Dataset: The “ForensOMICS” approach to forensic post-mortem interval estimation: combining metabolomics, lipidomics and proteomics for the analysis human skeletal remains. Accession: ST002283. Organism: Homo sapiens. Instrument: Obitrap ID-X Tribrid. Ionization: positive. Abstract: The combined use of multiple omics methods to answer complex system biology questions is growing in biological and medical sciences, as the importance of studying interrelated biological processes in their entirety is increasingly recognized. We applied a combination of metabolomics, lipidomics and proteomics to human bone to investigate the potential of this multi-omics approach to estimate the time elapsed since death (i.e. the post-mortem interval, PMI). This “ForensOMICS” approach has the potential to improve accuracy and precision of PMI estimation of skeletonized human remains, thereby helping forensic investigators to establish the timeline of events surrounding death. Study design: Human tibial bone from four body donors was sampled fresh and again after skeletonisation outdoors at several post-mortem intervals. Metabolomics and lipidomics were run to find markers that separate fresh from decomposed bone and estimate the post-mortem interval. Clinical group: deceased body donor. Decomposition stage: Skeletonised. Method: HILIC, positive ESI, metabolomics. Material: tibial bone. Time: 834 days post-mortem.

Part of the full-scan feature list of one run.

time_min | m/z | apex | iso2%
8.73 | 197.103 | 5.4e4 | -
8.75 | 356.228 | 1.2e5 | -
8.75 | 188.139 | 1.0e5 | -
8.75 | 228.145 | 8.3e4 | -
8.76 | 384.235 | 1.1e5 | -
8.76 | 442.276 | 8.5e4 | -
8.76 | 220.934 | 5.9e4 | -
8.77 | 447.232 | 2.1e5 | -
8.77 | 425.250 | 1.9e5 | -
8.77 | 138.054 | 8.3e4 | -
8.77 | 526.308 | 8.2e4 | -
8.77 | 422.164 | 6.8e4 | -
8.77 | 286.121 | 6.5e4 | -
8.77 | 245.160 | 5.5e4 | -
8.77 | 639.308 | 5.5e4 | -
8.77 | 386.239 | 5.3e4 | -
8.78 | 257.160 | 2.8e5 | -
8.79 | 400.182 | 1.0e5 | -
8.80 | 175.118 | 2.1e5 | -
8.80 | 313.197 | 1.7e5 | -
8.80 | 242.160 | 9.0e4 | -
8.81 | 285.191 | 5.9e4 | -
8.81 | 313.186 | 4.9e4 | -
8.83 | 259.176 | 9.0e4 | -
8.83 | 316.197 | 5.7e4 | -
8.83 | 384.199 | 4.8e4 | -
8.84 | 242.149 | 3.2e5 | -
8.84 | 276.100 | 2.2e5 | -
8.86 | 228.145 | 3.4e5 | -
8.87 | 279.142 | 3.0e5 | -
8.87 | 272.160 | 2.5e5 | -
8.87 | 157.097 | 2.3e5 | -
8.87 | 358.219 | 1.7e5 | -
8.87 | 384.224 | 1.2e5 | -
8.87 | 429.256 | 8.7e4 | -
8.87 | 496.287 | 7.0e4 | -
8.87 | 399.234 | 6.7e4 | -
8.87 | 599.378 | 6.3e4 | -
8.87 | 240.133 | 6.2e4 | -
8.87 | 223.107 | 5.9e4 | -
8.87 | 276.137 | 5.0e4 | -
8.89 | 288.921 | 1.1e5 | -
8.89 | 172.107 | 7.3e4 | -
8.90 | 216.922 | 1.2e5 | -
8.90 | 267.142 | 9.6e4 | -
8.90 | 349.891 | 8.7e4 | -
8.90 | 287.171 | 6.6e4 | -
8.91 | 760.820 | 5.5e4 | -
8.92 | 160.096 | 1.5e5 | -
8.92 | 212.114 | 1.5e5 | -
8.92 | 173.462 | 1.1e5 | -
8.92 | 170.092 | 1.1e5 | -
8.92 | 370.219 | 9.7e4 | -
8.92 | 194.089 | 7.6e4 | -
8.92 | 199.105 | 6.2e4 | -
8.92 | 556.392 | 5.7e4 | -
8.93 | 281.158 | 6.2e4 | -
8.94 | 485.282 | 7.6e4 | -
8.95 | 873.330 | 2.8e5 | -
8.95 | 214.129 | 2.2e5 | -
8.95 | 167.079 | 1.9e5 | -
8.95 | 226.166 | 1.8e5 | -
8.95 | 447.232 | 1.6e5 | -
8.95 | 205.069 | 1.4e5 | -
8.95 | 477.242 | 1.4e5 | -
8.95 | 376.195 | 1.4e5 | -
8.95 | 435.232 | 1.3e5 | 71
8.95 | 200.150 | 1.2e5 | -
8.95 | 441.256 | 8.5e4 | -
8.95 | 289.126 | 7.8e4 | -
8.95 | 182.078 | 7.1e4 | -
8.95 | 301.161 | 7.1e4 | -
8.95 | 212.100 | 6.5e4 | -
8.95 | 420.185 | 6.3e4 | -
8.95 | 297.152 | 6.3e4 | -
8.95 | 517.273 | 5.9e4 | -
8.95 | 217.142 | 5.8e4 | -
8.95 | 560.242 | 5.7e4 | -
8.95 | 703.363 | 5.6e4 | -
8.95 | 338.179 | 5.5e4 | -
8.95 | 238.115 | 5.0e4 | -
8.95 | 901.808 | 4.9e4 | -
8.96 | 131.081 | 3.3e5 | -
8.96 | 736.855 | 2.9e5 | -
8.96 | 975.312 | 2.2e5 | -
8.96 | 489.242 | 2.1e5 | -
8.96 | 518.268 | 2.1e5 | -
8.96 | 839.337 | 1.8e5 | -
8.96 | 805.344 | 1.7e5 | -
8.96 | 324.163 | 1.6e5 | -
8.96 | 173.459 | 1.6e5 | -
8.96 | 396.235 | 1.3e5 | -
8.96 | 393.209 | 1.3e5 | -
8.96 | 489.206 | 1.1e5 | -
8.96 | 280.126 | 1.0e5 | -
8.96 | 737.357 | 9.7e4 | -
8.96 | 260.171 | 9.1e4 | -
8.96 | 132.101 | 8.1e4 | -
8.96 | 465.246 | 8.0e4 | -
8.96 | 173.078 | 7.6e4 | -
8.96 | 334.147 | 6.8e4 | -
8.96 | 499.261 | 6.5e4 | -
8.96 | 432.221 | 6.1e4 | -
8.96 | 246.155 | 6.1e4 | -
8.96 | 569.312 | 5.4e4 | -
8.96 | 538.308 | 5.2e4 | -
8.96 | 449.211 | 5.2e4 | -
8.97 | 130.159 | 3.0e5 | -
8.97 | 357.153 | 2.2e5 | -
8.97 | 771.350 | 1.1e5 | -
8.97 | 384.199 | 1.1e5 | -
8.97 | 349.183 | 1.1e5 | -
8.97 | 261.130 | 1.0e5 | -
8.97 | 305.156 | 9.9e4 | -
8.97 | 668.868 | 6.5e4 | -
8.98 | 265.126 | 2.8e5 | -
8.98 | 941.318 | 2.1e5 | -
8.98 | 161.103 | 1.7e5 | -
8.98 | 217.104 | 1.5e5 | -
8.98 | 272.171 | 1.4e5 | -
8.98 | 380.190 | 1.3e5 | -
8.98 | 140.068 | 9.6e4 | -
8.98 | 364.195 | 7.0e4 | -
8.98 | 243.144 | 6.1e4 | -
8.98 | 362.179 | 5.7e4 | -
8.98 | 273.095 | 5.3e4 | -
8.98 | 467.224 | 4.8e4 | -
8.99 | 188.139 | 1.8e5 | -
8.99 | 299.218 | 1.6e5 | -
8.99 | 492.253 | 5.4e4 | -
8.99 | 210.121 | 5.3e4 | -
8.99 | 311.182 | 5.2e4 | -
8.99 | 358.207 | 5.0e4 | -
9.00 | 384.235 | 7.7e4 | -
9.00 | 236.100 | 5.3e4 | -
9.02 | 621.840 | 1.1e5 | -
9.02 | 553.852 | 1.0e5 | -
9.02 | 608.875 | 8.8e4 | -
9.02 | 825.801 | 6.8e4 | -
9.02 | 689.827 | 6.2e4 | -
9.02 | 757.814 | 5.8e4 | -
9.02 | 442.868 | 5.7e4 | -
9.03 | 126.054 | 2.0e5 | -
9.03 | 281.904 | 1.7e5 | -
9.03 | 417.879 | 1.3e5 | -
9.03 | 440.249 | 1.2e5 | -
9.03 | 488.871 | 9.0e4 | -
9.03 | 328.197 | 8.3e4 | -
9.03 | 343.197 | 7.8e4 | -
9.03 | 525.286 | 7.7e4 | -
9.03 | 420.884 | 7.6e4 | -
9.03 | 624.845 | 7.4e4 | -
9.03 | 692.832 | 6.8e4 | -
9.03 | 333.202 | 6.7e4 | -
9.03 | 481.261 | 6.6e4 | -
9.03 | 291.142 | 6.5e4 | -
9.03 | 556.858 | 6.5e4 | -
9.03 | 352.897 | 5.3e4 | -
9.04 | 160.096 | 1.8e5 | -
9.04 | 272.160 | 7.8e4 | -
9.04 | 269.160 | 6.6e4 | -
9.04 | 340.197 | 5.8e4 | -
9.04 | 344.203 | 5.8e4 | -
9.04 | 269.171 | 5.8e4 | -
9.06 | 130.086 | 8.0e4 | -
9.07 | 287.182 | 2.1e5 | -
9.07 | 257.160 | 1.1e5 | -
9.07 | 363.200 | 9.7e4 | -
9.07 | 463.190 | 9.6e4 | -
9.07 | 441.208 | 8.3e4 | -
9.07 | 589.306 | 7.8e4 | -
9.07 | 341.218 | 7.7e4 | -
9.07 | 333.152 | 7.6e4 | -
9.07 | 541.308 | 5.4e4 | -
9.09 | 323.168 | 2.3e5 | -
9.09 | 301.186 | 2.1e5 | -
9.09 | 687.931 | 4.9e4 | -
9.10 | 130.159 | 3.3e5 | -
9.10 | 133.133 | 3.2e5 | -
9.10 | 429.245 | 6.4e4 | -
9.11 | 245.135 | 6.9e4 | -
9.11 | 414.234 | 6.1e4 | -
9.12 | 399.234 | 6.2e4 | -
9.13 | 421.216 | 1.0e5 | -
9.13 | 451.227 | 8.7e4 | -
9.13 | 288.202 | 7.2e4 | -
9.13 | 384.224 | 6.7e4 | -
9.13 | 319.208 | 5.8e4 | -
9.13 | 588.310 | 5.4e4 | -
9.13 | 358.219 | 4.9e4 | -
9.14 | 435.232 | 6.4e4 | -
9.14 | 224.111 | 6.2e4 | -
9.14 | 203.126 | 5.8e4 | -
9.14 | 491.258 | 5.6e4 | -
9.14 | 239.111 | 5.5e4 | -
9.15 | 160.034 | 1.3e5 | -
9.15 | 518.268 | 8.0e4 | -
9.15 | 363.234 | 6.5e4 | -
9.16 | 392.190 | 3.4e5 | -
9.16 | 145.097 | 2.5e5 | -
9.16 | 370.208 | 2.3e5 | -
9.16 | 182.089 | 2.2e5 | -
9.16 | 271.176 | 1.8e5 | -
9.16 | 492.253 | 1.6e5 | -
9.16 | 398.239 | 1.1e5 | -
9.16 | 380.190 | 9.2e4 | -
9.16 | 293.158 | 8.9e4 | -
9.16 | 342.212 | 8.2e4 | -
9.16 | 364.195 | 8.1e4 | -
9.16 | 200.139 | 8.0e4 | -
9.16 | 143.081 | 8.0e4 | -
9.16 | 470.271 | 7.7e4 | -
9.16 | 259.176 | 6.7e4 | -
9.16 | 284.206 | 6.4e4 | -
9.16 | 142.097 | 5.9e4 | -
9.16 | 751.418 | 5.8e4 | -
9.16 | 496.286 | 5.7e4 | -
9.16 | 420.221 | 5.4e4 | -
9.16 | 296.008 | 5.3e4 | -
9.16 | 350.962 | 4.9e4 | -
9.16 | 228.134 | 4.9e4 | -
9.16 | 431.260 | 4.9e4 | -
9.19 | 426.198 | 2.3e5 | -
9.19 | 281.100 | 6.2e4 | -
9.20 | 448.179 | 1.4e5 | -
9.20 | 343.197 | 9.9e4 | -
9.20 | 398.287 | 5.2e4 | -
9.21 | 126.055 | 1.9e5 | -
9.21 | 130.086 | 1.4e5 | -
9.21 | 422.164 | 5.4e4 | -
9.21 | 195.087 | 5.2e4 | -
9.22 | 369.213 | 1.5e5 | -
9.22 | 257.171 | 1.2e5 | -
9.22 | 504.253 | 1.0e5 | -
9.22 | 188.139 | 1.0e5 | -
9.22 | 335.169 | 8.8e4 | -
9.22 | 313.186 | 8.2e4 | -
9.22 | 372.224 | 7.4e4 | -
9.22 | 210.121 | 7.1e4 | -
9.22 | 161.103 | 7.0e4 | -
9.22 | 418.206 | 4.9e4 | -
9.23 | 432.221 | 6.7e4 | -
9.24 | 324.163 | 1.5e5 | -
9.24 | 307.173 | 5.4e4 | -
9.24 | 410.239 | 5.0e4 | -
9.25 | 264.131 | 1.3e5 | -
9.25 | 400.218 | 7.8e4 | -
9.25 | 184.985 | 7.8e4 | -
9.25 | 336.163 | 7.6e4 | -
9.26 | 433.216 | 1.2e5 | -
9.26 | 325.966 | 7.8e4 | -
9.27 | 242.149 | 2.9e5 | -
9.27 | 314.181 | 1.1e5 | -
9.27 | 411.234 | 7.4e4 | -
9.27 | 393.954 | 7.3e4 | -
9.27 | 205.068 | 5.8e4 | -
9.28 | 117.138 | 2.2e5 | -
9.28 | 186.221 | 6.9e4 | -
9.29 | 252.131 | 5.1e4 | -
9.29 | 230.149 | 5.0e4 | -
9.30 | 370.219 | 1.1e5 | -
9.31 | 196.105 | 1.5e5 | -
9.31 | 173.460 | 9.4e4 | -
9.31 | 555.323 | 9.1e4 | -
9.31 | 111.091 | 7.9e4 | -
9.31 | 441.245 | 7.1e4 | -
9.31 | 512.292 | 5.3e4 | -
9.32 | 329.192 | 6.9e4 | -
9.32 | 385.219 | 6.1e4 | -
9.33 | 245.149 | 1.1e5 | -
9.33 | 463.227 | 7.0e4 | -
9.35 | 213.123 | 1.8e5 | -
9.35 | 497.271 | 1.8e5 | -
9.38 | 244.111 | 9.3e4 | -
9.38 | 524.293 | 7.5e4 | -
9.39 | 238.115 | 1.3e5 | -
9.39 | 485.282 | 7.7e4 | -
9.40 | 243.144 | 3.3e5 | -
9.40 | 270.155 | 1.2e5 | -
9.40 | 167.154 | 7.5e4 | -
9.41 | 126.054 | 2.0e5 | -
9.41 | 272.171 | 1.6e5 | -
9.41 | 169.169 | 8.0e4 | -
9.41 | 442.192 | 5.8e4 | -
9.41 | 329.181 | 1.5e5 | -
9.41 | 426.234 | 6.9e4 | -
9.41 | 173.459 | 5.9e4 | -
9.42 | 172.107 | 3.0e5 | -
9.42 | 335.218 | 2.8e5 | -
9.42 | 498.276 | 9.1e4 | -
9.42 | 139.122 | 8.3e4 | -
9.42 | 129.102 | 6.6e4 | -
9.42 | 414.234 | 5.4e4 | -
9.43 | 194.089 | 3.1e5 | -
9.43 | 228.133 | 2.2e5 | -
9.43 | 127.086 | 1.1e5 | -
9.43 | 155.081 | 1.1e5 | -
9.43 | 269.160 | 7.0e4 | -
9.43 | 350.179 | 6.2e4 | -
9.45 | 174.123 | 1.6e5 | -
9.45 | 244.212 | 1.2e5 | -
9.45 | 291.142 | 5.6e4 | -
9.45 | 196.105 | 5.6e4 | -
9.46 | 267.142 | 1.0e5 | -
9.47 | 245.160 | 9.7e4 | -
9.47 | 328.196 | 5.8e4 | -
9.48 | 498.900 | 1.4e5 | -
9.48 | 366.174 | 1.4e5 | -
9.48 | 242.149 | 1.3e5 | -
9.48 | 542.291 | 1.2e5 | -
9.48 | 601.438 | 1.1e5 | -
9.48 | 566.887 | 9.4e4 | -
9.48 | 272.160 | 8.5e4 | -
9.48 | 522.263 | 8.3e4 | -
9.48 | 202.118 | 8.0e4 | -
9.48 | 400.218 | 7.6e4 | -
9.48 | 216.134 | 7.0e4 | -
9.48 | 224.100 | 6.4e4 | -
9.48 | 344.203 | 5.3e4 | -
9.48 | 280.096 | 5.1e4 | -
9.48 | 554.302 | 4.9e4 | -
9.48 | 702.861 | 4.8e4 | -
9.49 | 173.460 | 2.2e5 | -
9.49 | 430.913 | 2.1e5 | -
9.49 | 681.994 | 1.8e5 | -
9.49 | 427.240 | 1.6e5 | -
9.49 | 471.255 | 1.0e5 | -
9.49 | 791.557 | 9.8e4 | -
9.49 | 294.938 | 9.0e4 | -
9.49 | 478.237 | 8.8e4 | -
9.49 | 567.360 | 8.3e4 | -
9.49 | 392.191 | 7.3e4 | -
9.49 | 613.339 | 7.3e4 | -
9.49 | 356.909 | 7.0e4 | -
9.49 | 500.282 | 6.4e4 | -
9.49 | 553.852 | 6.3e4 | -
9.49 | 440.321 | 5.6e4 | -
9.49 | 218.919 | 5.5e4 | -
9.49 | 344.192 | 5.5e4 | -
9.49 | 433.283 | 5.4e4 | -
9.49 | 414.174 | 5.2e4 | -
9.49 | 525.286 | 5.1e4 | -
9.49 | 252.875 | 5.0e4 | -
9.49 | 608.875 | 5.0e4 | -
9.49 | 797.996 | 4.9e4 | -
9.49 | 353.868 | 4.8e4 | -
9.50 | 126.054 | 2.8e5 | -
9.50 | 130.159 | 3.1e5 | -
9.50 | 356.203 | 3.1e5 | -
9.50 | 335.168 | 2.7e5 | -
9.50 | 313.186 | 1.3e5 | 17
9.50 | 483.219 | 1.1e5 | -
9.50 | 371.240 | 1.0e5 | -
9.50 | 413.250 | 6.6e4 | -
9.50 | 505.201 | 6.0e4 | -
9.50 | 405.185 | 5.0e4 | -
9.50 | 364.195 | 4.9e4 | -
9.51 | 394.208 | 9.1e4 | -
9.51 | 538.308 | 5.3e4 | -
9.51 | 549.274 | 5.1e4 | -
9.51 | 563.067 | 5.0e4 | -
9.52 | 336.163 | 3.2e5 | -
9.52 | 126.054 | 2.8e5 | -
9.52 | 158.964 | 1.8e5 | -
9.52 | 173.461 | 9.5e4 | -
9.52 | 424.896 | 7.4e4 | -
9.52 | 417.879 | 7.3e4 | -
9.53 | 118.086 | 3.0e5 | -
9.53 | 314.181 | 1.7e5 | -
9.53 | 246.192 | 1.7e5 | -
9.53 | 415.229 | 7.2e4 | -
9.53 | 522.999 | 5.0e4 | -
9.54 | 165.063 | 1.3e5 | -
9.54 | 144.078 | 5.3e4 | -
9.56 | 189.123 | 1.8e5 | -
9.56 | 362.926 | 1.6e5 | -
9.56 | 227.099 | 1.6e5 | -
9.56 | 380.190 | 1.4e5 | -
9.56 | 489.243 | 1.2e5 | -
9.56 | 358.208 | 1.2e5 | -
9.56 | 467.260 | 1.0e5 | -
9.56 | 504.253 | 9.6e4 | -
9.56 | 309.152 | 8.3e4 | -
9.56 | 777.542 | 7.9e4 | -
9.56 | 734.018 | 7.7e4 | -
9.56 | 594.443 | 7.2e4 | -
9.56 | 323.168 | 6.5e4 | -
9.56 | 491.373 | 6.4e4 | -
9.56 | 211.105 | 5.9e4 | -
9.56 | 342.213 | 5.6e4 | -
9.56 | 690.493 | 5.1e4 | -
9.56 | 753.469 | 4.9e4 | -
9.61 | 295.137 | 5.9e4 | -
9.62 | 243.144 | 3.3e5 | -
9.62 | 681.492 | 2.6e5 | -
9.62 | 615.453 | 2.4e5 | -
9.62 | 593.440 | 2.3e5 | -
9.62 | 703.505 | 2.3e5 | -
9.62 | 168.074 | 2.2e5 | -
9.62 | 725.519 | 2.2e5 | -
